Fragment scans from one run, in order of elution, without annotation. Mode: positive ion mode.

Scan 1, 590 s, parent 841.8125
521.457   3
523.467   1
543.471   1
569.472   1
571.472   1
575.497   1
597.481   1
655.571   1
656.570   6
702.672   1
750.731   1
759.670   1
764.518   1
768.712   2
824.727   1
825.694   1
839.151   1
841.810   100

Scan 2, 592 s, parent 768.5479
341.302   8
481.429   6
494.442   12
495.436   24
496.452   7
497.438   9
509.466   34
522.453   9
523.470   45
524.479   14
525.482   16
537.508   8
552.503   12
553.522   9
627.534   100
653.527   8
653.555   13
751.540   10

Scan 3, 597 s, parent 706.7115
184.072   8
450.466   78
468.470   13
591.528   4
671.677   3
689.711   11
706.708   100

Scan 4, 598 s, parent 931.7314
69.045   6
603.598   7
849.685   11
849.716   16
850.543   6
866.602   5
873.704   100
896.835   5
913.901   7

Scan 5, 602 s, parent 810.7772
511.492   4
521.457   52
522.460   5
523.471   9
536.508   2
537.511   16
538.522   4
539.527   58
551.497   3
564.537   2
565.543   56
567.557   10
593.573   4
793.746   2
810.775   100

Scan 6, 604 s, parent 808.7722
509.488   6
521.456   3
535.503   33
536.513   2
537.519   42
549.489   38
550.493   3
563.532   9
791.742   2
808.771   100

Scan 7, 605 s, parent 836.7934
537.509   7
547.473   46
548.477   4
549.488   19
563.526   14
564.539   6
565.541   100
591.559   4
593.571   4
819.764   5
836.788   94

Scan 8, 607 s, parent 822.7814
521.458   6
522.461   19
523.465   20
524.476   6
525.480   5
547.473   14
548.477   45
549.483   74
550.492   89
551.494   100
575.505   4
576.508   15
577.512   21
578.522   7
579.527   9
805.719   8

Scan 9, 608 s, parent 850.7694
547.343   1
547.475   1
548.477   3
549.477   9
550.480   11
551.489   10
552.496   2
553.505   2
575.498   3
576.504   8
577.510   18
578.511   20
579.512   14
597.484   1
799.632   2
815.668   4
833.749   4
850.769   100

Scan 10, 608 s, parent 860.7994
537.504   13
538.491   15
539.500   21
550.497   12
551.494   14
561.517   100
563.532   71
565.506   12
573.488   20
575.504   30
577.532   11
587.497   20
589.547   51
601.520   64
615.537   15
842.818   12
843.738   21
843.761   10

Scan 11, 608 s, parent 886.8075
285.221   1
313.269   1
329.327   1
539.521   1
565.541   9
567.557   16
581.836   7
582.839   10
597.483   6
612.525   1
613.539   5
613.893   3
614.897   6
615.553   3
851.775   1
868.840   1
869.772   7
886.802   100

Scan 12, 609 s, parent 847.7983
547.472   45
548.475   65
549.488   26
550.491   42
573.487   23
574.491   44
575.503   69
576.505   100
577.516   4
578.522   7
601.518   4
602.523   11
603.534   3
604.538   9
812.721   4
830.732   25
845.049   3

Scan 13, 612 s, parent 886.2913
313.262   12
537.488   23
538.488   47
539.496   28
563.503   28
564.505   69
565.509   59
581.835   48
611.508   13
612.505   56
613.513   58
613.891   25
626.521   47
627.527   48
851.792   16
868.742   17
869.752   82
886.292   100

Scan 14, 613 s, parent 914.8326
59.063   1
311.235   1
312.240   1
565.534   1
567.557   9
568.561   12
569.560   8
615.505   1
625.511   7
639.556   2
640.558   3
641.563   3
643.584   1
813.694   1
897.804   6
914.824   100

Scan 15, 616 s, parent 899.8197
313.266   10
315.269   13
549.487   37
550.491   59
551.502   19
552.505   38
553.510   36
554.513   23
576.507   13
599.502   15
600.508   28
625.517   55
626.521   100
627.535   28
628.538   62
654.555   14
864.749   9
882.763   91

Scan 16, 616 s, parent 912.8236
293.227   2
311.236   3
313.273   1
565.528   1
566.550   3
567.556   42
578.521   2
579.526   2
613.569   1
623.502   11
624.505   1
638.575   2
639.560   15
653.560   2
827.713   3
877.810   5
895.801   9
912.822   100

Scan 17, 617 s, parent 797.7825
523.472   68
524.476   100
551.504   39
552.507   74
724.697   8

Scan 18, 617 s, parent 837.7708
537.518   12
538.523   32
549.488   97
550.490   7
551.500   9
563.532   14
564.538   100
565.543   12
566.553   96
567.557   9
578.523   22
592.569   20
820.782   3

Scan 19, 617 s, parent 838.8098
538.521   3
539.526   36
549.487   96
550.492   16
551.504   13
564.539   8
565.541   94
566.552   8
567.556   100
593.573   34
821.781   5
838.807   80

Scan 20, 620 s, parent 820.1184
184.069   11
521.456   38
523.478   6
538.515   5
547.471   76
548.525   20
549.485   100
549.521   15
551.507   7
575.490   14
575.521   3
577.541   6
635.562   14
802.845   8
802.877   6
803.503   4

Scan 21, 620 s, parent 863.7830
59.063   9
563.532   13
564.537   100
565.539   7
566.551   10
575.502   83
576.507   6
577.518   14
590.552   21
591.558   4
592.568   91
593.574   6
604.537   10
846.790   7

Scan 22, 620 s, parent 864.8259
564.538   6
565.540   88
567.556   13
575.502   79
576.506   10
577.518   16
591.557   27
592.567   6
593.571   91
847.795   9
864.821   100

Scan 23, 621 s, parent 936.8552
311.235   6
339.291   5
563.533   16
577.519   14
591.532   98
603.534   12
615.533   5
623.500   5
637.521   20
637.571   33
649.522   21
651.543   11
663.544   5
663.589   16
677.572   12
854.728   100
901.817   35
919.793   24

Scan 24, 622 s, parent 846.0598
522.492   18
524.486   16
547.477   100
549.493   33
551.496   7
563.536   6
573.493   31
575.481   8
575.511   63
577.513   6
579.541   8
590.552   9
661.586   7
661.616   23
759.565   10
786.678   10
828.715   8
829.725   15

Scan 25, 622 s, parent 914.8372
287.237   2
313.255   2
567.557   10
593.572   16
609.865   7
610.874   45
611.881   47
612.885   30
613.893   11
614.891   2
615.548   6
625.520   11
626.521   2
641.569   9
897.808   11
914.833   100

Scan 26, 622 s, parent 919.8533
88.113   21
613.891   34
614.896   80
615.899   63
616.898   3
919.844   100

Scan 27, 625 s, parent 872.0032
203.175   12
269.231   6
287.238   13
299.249   4
313.271   14
523.517   4
525.552   4
526.529   4
549.491   7
550.508   6
551.499   100
598.493   4
599.506   66
601.507   5
853.824   4
853.858   4
854.768   20
855.745   21

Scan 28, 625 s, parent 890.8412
289.252   1
567.555   9
589.524   2
590.523   6
591.554   24
592.570   1
593.573   18
601.520   21
602.523   2
603.533   4
604.540   2
605.542   3
617.574   8
619.583   2
752.731   2
855.796   4
873.809   7
890.831   100

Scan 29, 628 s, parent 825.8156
551.504   21
552.507   37
686.680   1
752.730   4
825.805   100

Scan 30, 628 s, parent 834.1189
533.496   6
534.499   23
535.504   7
536.514   4
547.474   6
548.476   11
549.478   4
551.499   3
552.507   4
559.511   5
560.512   10
561.525   46
562.526   100
563.533   26
577.518   3
816.757   15
817.761   7
825.810   4

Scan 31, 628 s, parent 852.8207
549.486   5
551.504   16
552.508   44
553.515   57
563.504   20
567.559   14
577.519   24
578.524   75
579.530   100
581.554   10
593.574   10
835.771   6

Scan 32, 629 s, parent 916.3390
297.259   8
315.269   19
329.327   4
566.553   7
567.558   100
593.572   17
611.880   39
612.885   37
613.893   13
616.544   4
617.568   14
627.536   96
628.533   9
642.588   6
643.589   87
881.822   5
899.828   80
916.341   99

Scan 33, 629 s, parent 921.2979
88.113   100
89.071   4
89.116   10
551.510   3
577.522   8
850.774   3
855.751   6
904.809   6
918.921   4
921.305   19

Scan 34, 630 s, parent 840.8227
551.503   62
552.509   8
566.555   7
567.556   100
840.823   90

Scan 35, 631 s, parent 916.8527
269.226   1
287.236   2
315.267   2
329.325   2
341.306   1
567.554   8
593.572   2
594.588   1
595.587   18
612.885   2
615.557   5
616.542   2
617.538   2
627.528   14
628.541   1
643.586   7
899.826   10
916.854   100

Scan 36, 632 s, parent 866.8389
565.542   4
566.555   10
567.557   100
577.519   88
578.524   18
592.571   8
593.572   93
595.586   4
849.815   6
866.839   77

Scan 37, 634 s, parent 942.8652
59.063   1
295.243   1
313.254   2
329.329   1
567.558   1
593.575   1
595.586   12
621.607   3
625.516   2
641.574   9
642.558   1
643.587   3
653.552   10
654.550   1
669.598   2
925.846   10
942.870   100

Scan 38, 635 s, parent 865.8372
537.523   5
564.532   3
565.520   22
566.547   100
567.556   10
577.519   89
578.523   41
591.536   18
592.562   93
593.570   10
594.579   3
848.796   4

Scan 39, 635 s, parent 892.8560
592.568   10
593.571   100
603.534   64
604.540   10
619.587   5
875.829   7
892.852   85

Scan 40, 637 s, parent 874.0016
552.505   19
573.520   18
574.535   18
575.498   70
575.526   17
576.536   18
576.565   18
577.532   19
591.536   27
600.505   24
601.534   25
603.524   27
603.547   29
615.558   65
616.557   100
856.779   25
856.825   18
857.752   18

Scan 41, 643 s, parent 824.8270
525.546   5
535.507   31
536.512   4
537.522   5
549.489   7
550.498   7
551.503   100
552.506   4
553.576   40
565.540   9
579.590   6
751.717   3
807.795   11

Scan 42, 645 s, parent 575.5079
95.084   1
121.102   1
149.023   23
150.026   6
205.085   16
206.090   7
279.160   30
280.163   30
575.500   100

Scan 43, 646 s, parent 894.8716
567.556   11
577.518   18
592.566   5
593.570   72
594.583   6
595.586   76
605.548   65
606.552   19
621.602   26
877.844   3
894.866   100

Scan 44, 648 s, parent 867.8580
551.501   4
552.506   4
565.517   8
566.523   19
578.522   3
579.534   36
580.538   100
593.549   10
594.558   25
794.773   4

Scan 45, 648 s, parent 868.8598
551.503   9
552.505   4
553.511   4
565.514   4
566.519   11
567.553   55
579.532   61
580.536   100
581.539   100
593.553   4
594.552   15
595.578   74
729.731   3
795.780   7

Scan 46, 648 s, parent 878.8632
239.237   3
265.253   4
549.487   3
551.504   16
577.517   100
578.526   11
579.532   96
580.542   10
605.548   93
606.563   9
607.560   7
861.792   8
876.010   5

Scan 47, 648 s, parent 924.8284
313.253   2
549.519   2
551.503   11
577.554   20
579.535   2
603.566   4
605.540   3
611.538   3
623.612   2
624.617   2
625.552   9
637.544   2
639.573   2
651.542   4
665.547   1
883.777   2
907.803   15
924.832   100

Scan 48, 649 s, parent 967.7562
883.778   4
885.781   38
909.785   100
923.769   7

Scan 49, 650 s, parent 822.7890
523.507   47
537.522   23
549.521   100
551.508   26
563.535   38
577.522   14
805.763   19
822.779   80

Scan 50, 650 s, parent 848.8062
549.522   100
551.538   4
563.538   42
575.538   60
577.526   26
589.549   23
603.533   7
831.780   20
848.799   83

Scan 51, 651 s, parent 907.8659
59.063   27
88.113   17
551.504   4
563.541   5
578.518   7
579.525   7
580.525   6
603.531   12
604.538   28
605.546   65
606.549   95
607.555   100
608.562   84
619.567   4
633.572   9
634.578   11
841.766   6
890.815   7

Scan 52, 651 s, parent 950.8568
102.128   11
577.520   100
579.530   4
868.784   16
933.841   14

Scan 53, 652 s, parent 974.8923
88.113   43
563.546   10
577.508   9
596.584   13
603.536   100
655.561   11
685.614   9
816.742   33
816.782   11
872.799   9
873.782   37
892.794   47
916.772   15
917.793   22
939.944   10
957.847   9
957.908   15
957.975   13

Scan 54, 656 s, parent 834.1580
240.269   5
535.514   18
549.488   15
551.504   10
551.553   4
552.557   4
552.581   8
561.520   22
563.538   36
575.497   5
577.518   100
578.567   4
578.594   9
592.570   3
747.481   5
799.820   5
816.869   7
817.803   4

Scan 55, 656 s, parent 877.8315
59.063   6
577.517   16
578.527   20
578.584   19
579.542   1
579.595   1
589.555   12
590.560   3
592.562   3
603.533   8
604.539   12
605.548   1
606.555   1
841.762   1
860.844   4
877.825   100

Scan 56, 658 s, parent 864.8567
563.540   29
564.543   93
565.546   100
577.519   4
578.522   9
579.526   10
589.555   12
590.560   40
591.562   50
593.573   4
604.539   9
605.542   12
847.804   30

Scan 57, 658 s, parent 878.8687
59.063   3
551.507   4
553.582   4
577.519   55
578.530   24
579.527   7
579.590   100
589.556   40
590.563   6
591.558   3
593.574   9
603.531   7
604.543   9
605.549   56
861.850   13

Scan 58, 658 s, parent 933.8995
549.487   6
550.491   9
552.506   7
577.519   33
578.524   51
603.535   10
604.539   18
605.550   19
606.555   33
631.565   16
632.570   34
633.582   53
634.586   100
659.598   33
660.602   76
661.610   7
662.617   11
916.843   11

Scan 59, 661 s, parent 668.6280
369.351   100
551.501   5
553.509   54
668.628   36

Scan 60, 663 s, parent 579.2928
301.141   100
579.291   16

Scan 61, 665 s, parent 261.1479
69.078   20
98.975   100
99.976   18
140.961   7
141.007   29
177.084   16
184.979   8
201.058   17
201.074   17
226.135   9
226.193   9
242.975   72

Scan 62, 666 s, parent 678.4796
133.084   2
155.010   1
227.083   1
291.230   5
335.257   2
393.247   1
419.256   2
563.499   12
563.543   14
580.535   16
643.670   1
661.427   1
661.455   7
661.481   2
661.511   2
661.690   2
661.727   2
678.482   100

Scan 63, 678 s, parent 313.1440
88.115   3
91.054   87
105.029   5
121.028   4
149.022   100
187.028   4
205.085   31
227.995   4
239.073   3
269.034   13
281.239   3
296.195   4
313.144   56

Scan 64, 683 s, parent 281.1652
121.028   4
149.023   57
150.026   82
151.028   100
205.086   4
206.089   7
207.091   19
281.165   25

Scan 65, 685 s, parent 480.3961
88.113   80
89.115   27
90.121   6
167.996   21
344.952   3
384.992   3
462.237   3
462.259   5
462.284   3
463.379   5
480.398   100

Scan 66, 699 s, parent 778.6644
116.143   4
221.047   17
387.285   4
461.296   7
473.332   27
489.323   4
579.532   4
593.559   4
663.619   5
693.445   15
713.568   3
715.425   19
725.610   12
731.581   3
743.470   4
743.623   100
761.631   10
778.657   92

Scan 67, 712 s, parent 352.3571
74.098   100
352.357   74

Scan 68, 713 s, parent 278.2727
98.975   6
121.028   4
149.023   100
158.012   13
205.085   17

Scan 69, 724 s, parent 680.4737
439.204   3
495.266   13
551.331   19
565.529   24
607.392   25
663.453   100

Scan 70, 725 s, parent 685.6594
123.115   2
149.023   1
391.291   4
431.094   1
439.382   1
468.417   2
565.547   2
581.973   1
587.497   2
625.830   1
649.119   3
649.623   1
650.617   1
683.969   1
685.662   100

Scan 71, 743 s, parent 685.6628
123.115   1
149.023   1
279.158   1
391.283   2
468.412   1
496.439   1
565.535   1
587.489   1
587.518   1
649.114   2
649.613   1
683.474   1
685.658   100

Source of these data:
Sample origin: Mus musculus
Method: QTOF positive mode
Treatment: adipocyte conditioned medium, palmitate + oleate
Material: macrophages
Genotype: RAGE knockout
Project: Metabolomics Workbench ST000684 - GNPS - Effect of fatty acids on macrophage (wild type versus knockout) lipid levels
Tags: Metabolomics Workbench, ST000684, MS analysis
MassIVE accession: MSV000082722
